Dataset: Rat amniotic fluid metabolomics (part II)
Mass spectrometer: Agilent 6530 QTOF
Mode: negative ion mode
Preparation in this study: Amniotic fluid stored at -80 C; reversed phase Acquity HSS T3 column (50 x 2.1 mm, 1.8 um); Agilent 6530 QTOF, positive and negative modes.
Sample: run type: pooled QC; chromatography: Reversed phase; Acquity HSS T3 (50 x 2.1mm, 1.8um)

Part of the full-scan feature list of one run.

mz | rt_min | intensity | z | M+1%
424.149 | 22.83 | 4.9e3 | 1 | 37
644.412 | 22.83 | 4.8e3 | - | -
545.418 | 22.83 | 4.5e3 | - | -
442.168 | 22.83 | 4.4e3 | - | -
353.180 | 22.83 | 4.4e3 | - | -
372.141 | 22.83 | 4.2e3 | - | -
277.146 | 22.83 | 4.1e3 | - | -
663.415 | 22.83 | 3.9e3 | 1 | 41
645.431 | 22.83 | 3.9e3 | - | -
114.934 | 22.83 | 3.3e3 | - | -
652.405 | 22.83 | 3.1e3 | - | -
581.439 | 22.83 | 2.8e3 | - | -
811.676 | 22.83 | 2.8e3 | - | -
275.169 | 22.83 | 2.6e3 | - | -
501.338 | 22.83 | 2.4e3 | - | -
571.433 | 22.83 | 2.4e3 | 1 | 42
722.445 | 22.83 | 2.3e3 | 1 | 53
549.418 | 22.83 | 2.1e3 | - | -
217.030 | 22.83 | 2.0e3 | - | -
371.157 | 22.83 | 2.0e3 | - | -
855.665 | 22.83 | 2.0e3 | - | -
625.468 | 22.83 | 2.0e3 | - | -
543.392 | 22.83 | 1.9e3 | - | -
443.165 | 22.83 | 1.9e3 | - | -
807.511 | 22.83 | 1.9e3 | 1 | 71
712.396 | 22.83 | 1.8e3 | - | -
423.152 | 22.83 | 1.7e3 | - | -
542.288 | 22.83 | 1.7e3 | - | -
271.228 | 22.83 | 1.7e3 | - | -
621.458 | 22.83 | 1.7e3 | - | -
662.522 | 22.83 | 1.6e3 | - | -
462.331 | 22.83 | 1.6e3 | - | -
879.655 | 22.83 | 1.6e3 | - | -
572.280 | 22.83 | 1.6e3 | - | -
848.644 | 22.83 | 1.5e3 | - | -
759.509 | 22.83 | 1.5e3 | - | -
686.451 | 22.83 | 1.4e3 | - | -
242.176 | 22.84 | 7.5e3 | - | -
278.152 | 22.84 | 3.9e3 | - | -
555.396 | 22.84 | 3.4e3 | - | -
